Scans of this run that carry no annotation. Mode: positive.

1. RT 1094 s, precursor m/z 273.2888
strong (>30%): 98.042 101.914 196.111 198.806 241.064 255.173
medium (5-30%): 107.919

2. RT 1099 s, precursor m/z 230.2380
strong (>30%): 89.019 117.002 166.058 212.150

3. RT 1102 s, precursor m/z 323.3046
strong (>30%): 278.218
medium (5-30%): 277.243 279.207 287.308 305.324
weak (<5%): 123.128 149.168 151.133 155.046 161.153 163.092 165.191 197.090 207.107 208.944 211.007 219.255 259.109 261.273 263.024 268.100 306.282

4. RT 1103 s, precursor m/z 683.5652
strong (>30%): 198.100 256.181 280.213 294.204 607.605 625.578 633.520
medium (5-30%): 172.196 202.066 210.228 212.181 228.231 230.115 269.152 276.310 277.317 296.283 316.309 386.288 498.499 665.389 666.404

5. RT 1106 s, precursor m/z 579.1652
strong (>30%): 549.188
medium (5-30%): 335.143 433.172 523.170 570.168
weak (<5%): 271.197 279.119 467.045 497.147 519.429 549.808 560.431 562.238 570.994

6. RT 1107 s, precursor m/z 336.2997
strong (>30%): 276.156 319.257
medium (5-30%): 122.135 180.137 212.183 245.172 249.131 250.958 277.274 290.225 291.183 318.317
weak (<5%): 190.115 196.111 204.087 209.090 214.068 265.149 275.145 278.230 301.246 308.215

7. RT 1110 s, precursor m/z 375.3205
strong (>30%): 155.059 172.055 188.018 216.092 217.145
medium (5-30%): 107.125 111.128 124.982 135.037 142.032 170.113 171.027 173.021 319.113 357.317
weak (<5%): 93.115 109.060 143.129 153.075 202.252 261.063 284.241

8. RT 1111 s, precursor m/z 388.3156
strong (>30%): 325.221 343.189 370.355 371.164
medium (5-30%): 150.009 163.080 209.121 219.115 238.234 290.258 296.775 303.071 304.982 328.317 330.999 349.962
weak (<5%): 185.218 231.888 264.042 283.284 329.361 342.178

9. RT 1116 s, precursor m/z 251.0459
strong (>30%): 175.070 207.144 233.217
medium (5-30%): 83.053 109.122 117.080 135.170 136.992 149.098 180.198 181.122 186.864 197.102 205.168 209.152
weak (<5%): 155.153

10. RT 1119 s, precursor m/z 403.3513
strong (>30%): 284.266
medium (5-30%): 117.070 199.947 233.083 255.118 268.300 283.263
weak (<5%): 90.036 245.266

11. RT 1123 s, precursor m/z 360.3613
strong (>30%): 360.367
medium (5-30%): 119.041
weak (<5%): 136.089 342.424

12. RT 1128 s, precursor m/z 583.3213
strong (>30%): 167.979 437.203 498.256
medium (5-30%): 155.010
weak (<5%): 98.983 108.044 116.008 124.937 128.860 128.865 140.070 152.827 184.073 185.991 226.141 283.262 286.736 314.274 341.306 455.214 523.119 525.275

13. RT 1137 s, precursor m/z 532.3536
strong (>30%): 375.171
medium (5-30%): 319.109 391.310 431.233
weak (<5%): 91.054 93.070 95.085 96.089 105.069 107.085 108.089 109.101 119.085 120.089 121.101 131.085 133.101 135.116 232.911 389.304 390.306 487.296

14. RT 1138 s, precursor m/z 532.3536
strong (>30%): 391.288 487.265
medium (5-30%): 389.257 390.318 431.208 514.390
weak (<5%): 375.145 392.179 469.345 488.176 515.305

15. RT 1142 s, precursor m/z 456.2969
strong (>30%): 313.272 315.279
medium (5-30%): 314.276
weak (<5%): 109.102 155.009 158.823 184.073 199.249 253.129 263.816 284.283 304.848 336.925 397.245

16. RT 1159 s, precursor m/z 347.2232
strong (>30%): 205.999 264.069 330.147
medium (5-30%): 170.049
weak (<5%): 142.154 144.135 204.093 208.107 331.037

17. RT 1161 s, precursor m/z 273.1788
strong (>30%): 109.083 191.158 217.129 229.103 231.256 245.146 255.107
medium (5-30%): 135.132

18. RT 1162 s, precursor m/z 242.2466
strong (>30%): 137.121 224.174 225.157
medium (5-30%): 139.151 140.151 182.158 188.219 196.175 197.251 199.170 200.125 207.082 219.249 222.924
weak (<5%): 111.030

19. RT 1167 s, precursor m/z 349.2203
strong (>30%): 266.094 332.147
medium (5-30%): 169.997 208.009 331.189
weak (<5%): 142.101 144.117 171.122 205.969 207.037 264.089 265.076

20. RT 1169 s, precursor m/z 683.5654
strong (>30%): 280.177 294.128 625.550 638.273 665.440
medium (5-30%): 172.096 210.082 211.132 212.122 263.230 296.130 417.335 466.317 498.417 542.442 585.939 591.276 598.276 623.765 624.413 627.440 666.528

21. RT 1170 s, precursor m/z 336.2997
strong (>30%): 319.290
medium (5-30%): 185.166 238.239 280.136 291.246 293.197 295.240 301.307 318.225
weak (<5%): 144.053 180.168 184.147 191.161 195.075 252.229 262.282 266.083 275.201 290.261 292.356 294.117 300.190

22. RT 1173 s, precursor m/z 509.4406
strong (>30%): 155.009 184.073 321.025
medium (5-30%): 95.085 95.861 112.008 210.789 232.899 249.785 371.292 375.683 377.850 449.215 450.993 453.207

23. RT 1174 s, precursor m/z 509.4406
strong (>30%): 230.107
medium (5-30%): 338.197 422.369 433.443 451.345 464.346 491.424
weak (<5%): 172.092 184.181 186.189 233.005 298.250 339.182 353.433 411.271 421.358 449.310 453.248 463.354 465.290 473.310 492.317

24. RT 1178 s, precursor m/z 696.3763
strong (>30%): 163.111 219.174 595.256
medium (5-30%): 184.073 341.304 377.091 463.219 539.194
weak (<5%): 105.133 115.991 128.953 260.326 365.288 430.129 433.149 457.962 478.807 483.125 500.786 505.284 524.263 662.806

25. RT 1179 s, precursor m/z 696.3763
strong (>30%): 651.140 696.375
medium (5-30%): 184.113 190.922 511.388 524.403 552.558 555.589 573.501 574.254 576.367 606.402 609.186 611.287 636.350 639.660 641.330 651.833 652.447 653.398 678.391
weak (<5%): 646.311

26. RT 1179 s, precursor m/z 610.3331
strong (>30%): 285.009 355.069 425.325
medium (5-30%): 149.044 154.050 159.065 184.073 221.084 239.094 281.050 299.061 341.304 400.984 415.034 418.994 464.221 525.275
weak (<5%): 109.101 167.055 172.096 266.997 344.977

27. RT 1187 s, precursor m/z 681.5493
strong (>30%): 622.532 623.570 663.497
medium (5-30%): 259.224 292.203 341.308 415.177 431.108 441.245 497.991 540.447 558.440 580.394 582.367 583.573 595.324 596.415 621.678 636.338 638.488 649.312 664.544

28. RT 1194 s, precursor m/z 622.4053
strong (>30%): 184.133 496.417
medium (5-30%): 279.160 392.341 465.300 472.433 498.315 566.167 587.351 604.515
weak (<5%): 203.997 256.022 364.259 380.008 441.356 502.272 506.274 522.532 536.460 561.610 586.277 603.719

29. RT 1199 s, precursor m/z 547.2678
strong (>30%): 220.954 340.284 485.451 489.428 491.268 502.379 504.222 528.295 529.228 530.405
medium (5-30%): 164.945 313.210 319.150 361.300 387.450 415.941 445.351 490.485 501.344 503.309 511.297 512.205

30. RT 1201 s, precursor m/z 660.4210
strong (>30%): 183.917
medium (5-30%): 475.502 573.383 575.413 599.167 601.306 642.355
weak (<5%): 322.259 348.179 366.163 419.049 422.064 474.496 477.395 506.398 519.471 537.257 540.385 558.238 617.162 643.303 644.514

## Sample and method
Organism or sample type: Mus musculus
Acquired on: LTQ Orbitrap Velos
Study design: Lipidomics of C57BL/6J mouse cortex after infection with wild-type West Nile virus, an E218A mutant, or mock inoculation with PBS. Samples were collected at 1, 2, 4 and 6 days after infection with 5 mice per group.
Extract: MPLEx chloroform/methanol, lipid phase
Time: 1 days
Material: brain cortex
Treatment: wild-type West Nile virus
Method: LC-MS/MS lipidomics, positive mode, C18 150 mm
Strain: C57BL/6J
Data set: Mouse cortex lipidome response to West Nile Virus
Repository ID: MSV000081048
